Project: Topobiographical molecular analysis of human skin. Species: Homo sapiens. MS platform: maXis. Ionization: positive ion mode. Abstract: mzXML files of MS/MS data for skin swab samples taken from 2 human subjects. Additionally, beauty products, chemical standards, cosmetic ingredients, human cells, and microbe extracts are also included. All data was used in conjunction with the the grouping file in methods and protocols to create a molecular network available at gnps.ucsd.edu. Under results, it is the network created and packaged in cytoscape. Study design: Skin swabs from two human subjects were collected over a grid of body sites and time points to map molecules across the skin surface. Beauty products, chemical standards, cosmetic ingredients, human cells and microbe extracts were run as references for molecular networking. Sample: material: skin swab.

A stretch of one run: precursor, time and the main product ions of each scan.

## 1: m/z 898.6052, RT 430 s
Dominant [above 70% of base peak]: 898.6152
Minor [10-30%]: 894.6652 / 895.6630
Trace [below 10%]: 107.0846 / 109.0646 / 133.0869 / 227.1278 / 847.5505 / 863.5889 / 877.6492 / 893.6094 / 895.5755 / 896.5499 / 896.6722

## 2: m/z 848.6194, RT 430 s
Dominant [above 70% of base peak]: 848.6302
Trace [below 10%]: 131.0703 / 133.0859 / 177.1133 / 221.1381 / 265.1631 / 285.2798 / 309.1889 / 329.3045 / 485.2968 / 589.4828 / 831.5985 / 832.6087 / 833.6191

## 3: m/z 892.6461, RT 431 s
Dominant [above 70% of base peak]: 892.6536
Trace [below 10%]: 131.0840 / 133.0865 / 209.0774 / 209.1522 / 218.1428 / 221.1423 / 365.1301 / 407.2262 / 436.3591 / 875.6365 / 876.4078 / 876.6307 / 877.6345

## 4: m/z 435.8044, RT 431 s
Dominant [above 70% of base peak]: 427.2964
Major [30-70%]: 417.3354 / 424.8180 / 427.7971 / 428.2982 / 435.8080
Minor [10-30%]: 276.1545 / 285.2765 / 329.1843 / 329.6873 / 399.3222 / 425.3182 / 425.8195 / 433.3326

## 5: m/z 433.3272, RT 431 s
Dominant [above 70% of base peak]: 424.8185 / 427.2973
Major [30-70%]: 329.1888 / 417.3340 / 425.3169 / 427.8001
Minor [10-30%]: 95.0847 / 133.0855 / 285.2794 / 318.1938 / 318.6933 / 425.8209 / 428.3049 / 431.3249

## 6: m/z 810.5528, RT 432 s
Dominant [above 70% of base peak]: 810.5620
Minor [10-30%]: 806.6113
Trace [below 10%]: 124.9969 / 307.2626 / 353.2738 / 466.3376 / 477.3203 / 483.3451 / 789.5813 / 797.4996 / 807.4677 / 807.5316 / 807.6099 / 808.6089

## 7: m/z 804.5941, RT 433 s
Dominant [above 70% of base peak]: 804.6036
Minor [10-30%]: 787.5785
Trace [below 10%]: 133.0873 / 177.1072 / 265.1678 / 285.2765 / 327.1901 / 329.3062 / 463.2836 / 475.3187 / 479.2695 / 788.5812 / 789.5870 / 801.5454

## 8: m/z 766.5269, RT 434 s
Dominant [above 70% of base peak]: 766.5356
Trace [below 10%]: 125.0963 / 163.1466 / 311.2018 / 745.5598 / 746.5624 / 762.5038 / 762.5859 / 763.5848 / 764.5900 / 764.6739

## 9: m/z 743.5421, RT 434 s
Dominant [above 70% of base peak]: 743.5513
Major [30-70%]: 133.0857 / 177.1109 / 221.1368 / 285.2762 / 329.3036
Minor [10-30%]: 241.2521 / 265.1617 / 286.2769 / 309.1912 / 337.1072 / 365.1331 / 411.3627 / 741.5104

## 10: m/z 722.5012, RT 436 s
Dominant [above 70% of base peak]: 722.5101
Trace [below 10%]: 152.1179 / 175.1438 / 201.1254 / 371.2249 / 381.1051 / 391.7140 / 497.1364 / 519.3417 / 701.5367 / 718.5653 / 719.5587 / 720.4542 / 720.5370

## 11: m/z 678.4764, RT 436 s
Dominant [above 70% of base peak]: 678.4832
Major [30-70%]: 365.1354
Minor [10-30%]: 337.1028 / 366.1374
Trace [below 10%]: 338.1076 / 417.3221 / 453.3326 / 481.2611 / 657.5045 / 674.5331 / 675.4770 / 675.5333

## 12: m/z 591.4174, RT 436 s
Dominant [above 70% of base peak]: 411.3591
Major [30-70%]: 145.1020 / 412.3642
Minor [10-30%]: 157.0990 / 199.1425 / 273.1569 / 313.2799 / 393.3485 / 403.2460 / 429.3665 / 521.3961 / 571.8486 / 588.4526 / 589.4317

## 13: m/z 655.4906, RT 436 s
Dominant [above 70% of base peak]: 655.4957
Major [30-70%]: 133.0850 / 177.1116 / 221.1376 / 285.2767
Minor [10-30%]: 117.0892 / 241.2507 / 265.1636 / 309.1878 / 329.3058 / 338.1050 / 371.2300 / 399.2368 / 459.2779

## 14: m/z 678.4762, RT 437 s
Dominant [above 70% of base peak]: 678.4828
Major [30-70%]: 337.1051 / 365.1337
Minor [10-30%]: 366.1360
Trace [below 10%]: 227.1277 / 284.2620 / 311.2332 / 338.1065 / 623.4272 / 657.5045 / 658.5149 / 674.5269 / 675.5305 / 676.4921

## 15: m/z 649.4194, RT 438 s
Dominant [above 70% of base peak]: 337.1021
Major [30-70%]: 649.4253
Minor [10-30%]: 119.0848 / 124.0827 / 338.1089 / 426.3051 / 605.4004
Trace [below 10%]: 133.1016 / 179.1057 / 259.1175 / 318.2202 / 431.7520 / 629.4183 / 632.4943

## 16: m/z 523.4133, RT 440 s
Dominant [above 70% of base peak]: 133.0850 / 523.4187
Major [30-70%]: 177.1113 / 285.2800 / 327.2011 / 521.2136
Minor [10-30%]: 127.1462 / 131.0681 / 211.1318 / 221.1382 / 241.2526 / 329.3032 / 479.3886 / 521.3366

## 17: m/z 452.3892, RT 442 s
Dominant [above 70% of base peak]: 435.3675
Minor [10-30%]: 133.0860 / 239.1483 / 436.3711
Trace [below 10%]: 177.1119 / 197.2239 / 221.1344 / 240.1514 / 285.2779 / 329.3026 / 391.3416 / 413.3773 / 437.3725 / 452.3917

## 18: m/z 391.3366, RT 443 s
Dominant [above 70% of base peak]: 195.1225 / 391.3395
Major [30-70%]: 133.0843 / 177.1130
Minor [10-30%]: 127.1468 / 134.0903 / 141.1632 / 151.0956 / 196.1231 / 241.2525 / 285.2778
Trace [below 10%]: 225.1665 / 295.2654 / 360.1655

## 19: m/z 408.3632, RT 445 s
Dominant [above 70% of base peak]: 391.3398
Major [30-70%]: 195.1205 / 392.3448
Minor [10-30%]: 133.0862 / 172.1387 / 285.2873 / 393.3520
Trace [below 10%]: 171.1424 / 178.1731 / 197.0171 / 205.1377 / 251.0448 / 257.2488 / 357.2348

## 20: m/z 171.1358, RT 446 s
Dominant [above 70% of base peak]: 171.1379
Trace [below 10%]: 101.0582 / 109.1000 / 129.9575 / 133.1040 / 159.0889

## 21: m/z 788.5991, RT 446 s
Dominant [above 70% of base peak]: 788.6069
Minor [10-30%]: 173.1525 / 184.0689 / 231.1958
Trace [below 10%]: 174.1573 / 207.1116 / 227.1250 / 233.1735 / 237.1660 / 289.2356 / 375.2889 / 545.3323 / 612.5215 / 687.3004

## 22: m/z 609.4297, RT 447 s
Dominant [above 70% of base peak]: 411.3602
Major [30-70%]: 393.3477 / 412.3640
Minor [10-30%]: 121.0971 / 159.1151 / 173.1306 / 251.1848 / 295.1937 / 309.2712 / 413.3649 / 429.3749 / 430.3742 / 578.4474 / 607.4501

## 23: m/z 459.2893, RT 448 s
Dominant [above 70% of base peak]: 199.0229 / 217.0334
Major [30-70%]: 273.0960 / 457.3505
Minor [10-30%]: 109.0281 / 127.0388 / 135.1185 / 153.0140 / 171.0267 / 187.1442 / 218.0356 / 255.0869 / 329.1579 / 385.2174

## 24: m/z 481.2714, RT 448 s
Dominant [above 70% of base peak]: 481.2763
Trace [below 10%]: 94.0677 / 121.0410 / 151.0776 / 163.1694 / 210.1367 / 219.2100 / 283.1823 / 422.3367 / 441.3368 / 461.3465 / 466.3878 / 478.5037 / 479.3412

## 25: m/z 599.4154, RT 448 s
Dominant [above 70% of base peak]: 309.2783
Major [30-70%]: 310.2791 / 365.1319 / 591.4155
Minor [10-30%]: 135.1162 / 141.1129 / 177.1124 / 191.1389 / 306.1787 / 367.3013 / 427.3536 / 428.3549 / 581.3981 / 590.9086

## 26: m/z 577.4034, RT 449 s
Dominant [above 70% of base peak]: 577.4098
Major [30-70%]: 309.2770
Minor [10-30%]: 310.2822 / 337.1064 / 365.1382 / 501.3713
Trace [below 10%]: 133.0835 / 261.1084 / 314.2828 / 338.1040 / 496.4248 / 540.4049 / 557.4000 / 568.8975

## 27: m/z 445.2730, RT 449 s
Dominant [above 70% of base peak]: 203.0174
Major [30-70%]: 139.0000 / 259.0798
Minor [10-30%]: 111.0078 / 157.0143 / 186.0124 / 204.0212 / 241.0733 / 269.1400 / 315.1411 / 343.2063 / 393.3505 / 412.3576 / 443.3288

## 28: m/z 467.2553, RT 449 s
Dominant [above 70% of base peak]: 467.2601
Minor [10-30%]: 141.1159 / 421.3485 / 465.3113
Trace [below 10%]: 113.0283 / 125.0643 / 166.1286 / 183.0868 / 278.2007 / 297.2470 / 325.1664 / 337.1120 / 393.1909 / 418.2242

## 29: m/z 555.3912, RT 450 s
Dominant [above 70% of base peak]: 555.3984
Major [30-70%]: 309.2773
Minor [10-30%]: 310.2842 / 546.8815 / 549.3597 / 553.3723
Trace [below 10%]: 133.0846 / 135.1255 / 239.1624 / 301.1580 / 479.3938 / 539.4180 / 547.3840 / 547.8849

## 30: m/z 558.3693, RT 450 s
Dominant [above 70% of base peak]: 309.2770
Major [30-70%]: 546.8857 / 555.3972 / 555.9009 / 558.3773
Minor [10-30%]: 301.1404 / 310.2833 / 311.2866 / 479.3912 / 547.8832 / 549.3636 / 549.8594 / 556.3976
Trace [below 10%]: 547.3859

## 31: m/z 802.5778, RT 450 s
Dominant [above 70% of base peak]: 283.2636 / 802.5876
Minor [10-30%]: 284.2652 / 308.2034 / 459.2998 / 787.5798 / 799.5139
Trace [below 10%]: 201.1255 / 433.2667 / 471.5450 / 488.3266 / 783.5234 / 794.0132 / 799.5677

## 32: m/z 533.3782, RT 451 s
Dominant [above 70% of base peak]: 309.2785 / 524.8718 / 533.3848
Minor [10-30%]: 310.2827 / 525.3734 / 527.3501 / 527.8528 / 531.3608
Trace [below 10%]: 383.7868 / 427.2802 / 525.8734 / 526.3746 / 530.3831 / 531.3258

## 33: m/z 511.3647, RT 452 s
Dominant [above 70% of base peak]: 309.2778
Major [30-70%]: 310.2825 / 502.8608 / 511.3680
Minor [10-30%]: 503.3568 / 503.8609 / 505.3394 / 505.8362
Trace [below 10%]: 133.0871 / 177.1053 / 193.1208 / 265.2545 / 437.3484 / 509.3550

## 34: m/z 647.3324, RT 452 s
Dominant [above 70% of base peak]: 647.3403
Minor [10-30%]: 337.1057 / 527.3908 / 528.3900
Trace [below 10%]: 239.0863 / 287.1466 / 338.1050 / 347.2532 / 348.7237 / 459.3448 / 483.3565 / 543.3889 / 567.3792 / 633.4870

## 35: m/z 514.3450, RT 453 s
Dominant [above 70% of base peak]: 309.2781 / 514.3470
Major [30-70%]: 310.2808 / 502.8586 / 505.3350 / 505.8361 / 511.3753 / 511.8719
Minor [10-30%]: 177.0892 / 245.1353 / 261.1668 / 481.3517 / 503.3557 / 512.3735

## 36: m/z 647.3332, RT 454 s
Dominant [above 70% of base peak]: 647.3398
Minor [10-30%]: 337.1034 / 527.3926 / 528.3970
Trace [below 10%]: 177.1212 / 237.0671 / 239.0910 / 283.1103 / 287.1447 / 331.1740 / 365.1333 / 543.3935 / 611.4543 / 644.4625

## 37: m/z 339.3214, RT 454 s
Dominant [above 70% of base peak]: 337.1047
Minor [10-30%]: 163.0751
Trace [below 10%]: 101.0615 / 111.1195 / 112.0834 / 135.1168 / 139.1145 / 177.0868 / 177.1635 / 179.1804 / 209.1896 / 290.8871 / 303.3062 / 316.6972

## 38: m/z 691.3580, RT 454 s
Dominant [above 70% of base peak]: 691.3677
Minor [10-30%]: 571.4149 / 572.4217
Trace [below 10%]: 193.1204 / 239.0845 / 264.2401 / 283.1163 / 311.3001 / 337.0996 / 399.2409 / 439.3381 / 590.4333 / 689.4491 / 689.4811

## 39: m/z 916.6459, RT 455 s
Dominant [above 70% of base peak]: 309.2782 / 916.6577
Minor [10-30%]: 310.2810 / 899.6310
Trace [below 10%]: 109.1008 / 133.0846 / 229.9187 / 311.2831 / 321.9292 / 431.9459 / 433.9440 / 565.9623 / 677.9737 / 789.9914

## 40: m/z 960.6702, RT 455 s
Dominant [above 70% of base peak]: 960.6821
Major [30-70%]: 309.2782
Minor [10-30%]: 310.2812 / 943.6534
Trace [below 10%]: 275.2014 / 293.2042 / 311.2850 / 360.2901 / 435.2207 / 461.1978 / 613.8115 / 807.5248 / 944.6503 / 957.6367

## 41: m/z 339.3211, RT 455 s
Dominant [above 70% of base peak]: 337.1030
Minor [10-30%]: 303.3042
Trace [below 10%]: 109.1008 / 121.1002 / 137.0924 / 137.1296 / 143.1092 / 153.1268 / 163.0768 / 163.1518 / 181.1551 / 237.2213 / 274.1766 / 321.3173

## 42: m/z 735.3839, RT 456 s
Dominant [above 70% of base peak]: 735.3926
Major [30-70%]: 615.4442
Minor [10-30%]: 616.4504
Trace [below 10%]: 207.1159 / 227.1249 / 239.0910 / 365.1310 / 377.2326 / 435.3011 / 633.4448 / 634.4630 / 732.4833 / 733.4691 / 733.4987

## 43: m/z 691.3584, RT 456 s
Dominant [above 70% of base peak]: 691.3680
Minor [10-30%]: 153.0955 / 177.1106 / 375.2851 / 571.4213 / 572.4180 / 589.4359 / 687.5351 / 689.4829
Trace [below 10%]: 133.0826 / 337.1050 / 573.4215 / 591.4280 / 669.4567

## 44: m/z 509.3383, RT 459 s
Dominant [above 70% of base peak]: 509.3444
Minor [10-30%]: 239.2401 / 427.3352 / 507.3674
Trace [below 10%]: 135.1154 / 139.1132 / 257.2471 / 261.1777 / 283.1681 / 457.3499 / 473.3586 / 493.4067 / 494.4086 / 506.3529

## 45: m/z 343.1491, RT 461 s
Dominant [above 70% of base peak]: 163.0746
Major [30-70%]: 105.0333
Minor [10-30%]: 164.0760
Trace [below 10%]: 106.0370 / 107.0887 / 123.0528 / 147.1133 / 190.1698 / 193.1893 / 221.2279 / 262.2922 / 278.2604 / 301.1354 / 327.2777

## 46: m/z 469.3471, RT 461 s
Dominant [above 70% of base peak]: 469.3506
Minor [10-30%]: 239.1474 / 449.3814
Trace [below 10%]: 133.0846 / 157.0868 / 175.0988 / 177.1052 / 213.1142 / 239.2388 / 240.1545 / 300.2964 / 450.3839 / 451.3482 / 453.3418

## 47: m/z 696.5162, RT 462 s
Dominant [above 70% of base peak]: 309.2756 / 696.5236
Major [30-70%]: 310.2793
Minor [10-30%]: 107.0860 / 353.3012 / 381.1107 / 382.1166 / 679.4937 / 693.4414
Trace [below 10%]: 134.0897 / 265.1690 / 311.2846 / 337.0970 / 435.3271

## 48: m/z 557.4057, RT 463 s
Dominant [above 70% of base peak]: 557.4115
Major [30-70%]: 548.8951
Minor [10-30%]: 133.0856 / 209.1493 / 233.1810 / 297.0840 / 301.1633 / 372.1026 / 546.8679 / 549.4015 / 549.9027 / 551.3760 / 551.8682 / 555.4510

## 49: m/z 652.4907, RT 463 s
Dominant [above 70% of base peak]: 309.2788 / 652.4968
Major [30-70%]: 337.1050 / 635.4700
Minor [10-30%]: 310.2805 / 636.4761
Trace [below 10%]: 107.0853 / 221.1388 / 227.1274 / 265.1668 / 291.2701 / 311.2896 / 338.1096 / 339.1075

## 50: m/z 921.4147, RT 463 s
Dominant [above 70% of base peak]: 321.9273 / 677.9747 / 789.9885 / 921.4277
Major [30-70%]: 247.9327 / 250.9095 / 433.9364 / 453.9478 / 545.9572 / 565.9632
Minor [10-30%]: 566.9449 / 657.9683 / 678.9810 / 790.9928

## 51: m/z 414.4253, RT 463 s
Dominant [above 70% of base peak]: 414.4295
Major [30-70%]: 396.4185 / 411.3653 / 412.3622
Minor [10-30%]: 105.0718 / 111.0816 / 397.4237 / 399.3251
Trace [below 10%]: 93.0696 / 106.0814 / 117.0689 / 133.1039 / 175.1579 / 352.3937

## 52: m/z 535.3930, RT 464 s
Dominant [above 70% of base peak]: 535.3956
Major [30-70%]: 526.8816 / 527.3862 / 529.3641
Minor [10-30%]: 527.8875
Trace [below 10%]: 121.1001 / 133.0888 / 177.1111 / 195.1091 / 298.1747 / 313.2721 / 325.2715 / 405.3468 / 533.3748

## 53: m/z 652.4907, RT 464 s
Dominant [above 70% of base peak]: 337.1038
Major [30-70%]: 309.2760
Minor [10-30%]: 227.1271 / 310.2795 / 338.1048 / 635.4708 / 652.4990
Trace [below 10%]: 337.1777 / 339.1096 / 365.1301 / 415.2352 / 636.4671 / 637.4241 / 650.4371

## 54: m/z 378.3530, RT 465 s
Dominant [above 70% of base peak]: 151.0958 / 361.3310
Major [30-70%]: 133.0852
Minor [10-30%]: 152.1000 / 339.1812 / 362.3358
Trace [below 10%]: 107.0681 / 167.0113 / 179.1055 / 195.1229 / 199.0253 / 211.2438 / 299.2906 / 337.1648

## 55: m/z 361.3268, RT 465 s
Dominant [above 70% of base peak]: 163.0747
Minor [10-30%]: 105.0334 / 164.0795
Trace [below 10%]: 133.0878 / 151.0945 / 165.0798

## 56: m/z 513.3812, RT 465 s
Dominant [above 70% of base peak]: 513.3834
Major [30-70%]: 481.3486 / 504.8705 / 505.3748
Minor [10-30%]: 102.0673 / 133.0841 / 223.1335 / 243.1210 / 245.1384 / 313.2715 / 325.2755 / 495.3755 / 499.3578 / 507.3507

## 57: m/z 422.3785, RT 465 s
Dominant [above 70% of base peak]: 195.1222 / 405.3595
Minor [10-30%]: 133.0865 / 177.1149 / 196.1194 / 217.1895 / 264.2375 / 285.2249 / 299.2888 / 339.1823 / 359.1826 / 362.2776 / 407.3299 / 419.3124

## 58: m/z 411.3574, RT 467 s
Dominant [above 70% of base peak]: 411.3608
Trace [below 10%]: 93.0690 / 95.0882 / 109.1053 / 129.0682 / 147.1158 / 161.1367 / 162.0970 / 168.0936 / 227.1936 / 245.2275 / 266.1801 / 393.3579 / 396.4135

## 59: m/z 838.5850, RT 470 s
Dominant [above 70% of base peak]: 838.5947
Minor [10-30%]: 523.3586 / 834.6472 / 835.6461
Trace [below 10%]: 327.7529 / 337.1028 / 338.1124 / 365.1351 / 495.3393 / 524.3632 / 817.6142 / 835.5311 / 836.4969 / 836.5373

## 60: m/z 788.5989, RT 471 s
Dominant [above 70% of base peak]: 788.6099
Minor [10-30%]: 771.5830
Trace [below 10%]: 133.0857 / 177.1112 / 184.0774 / 309.1856 / 313.3105 / 357.3355 / 365.1319 / 366.1387 / 547.3306 / 772.5843 / 773.5886 / 785.5668
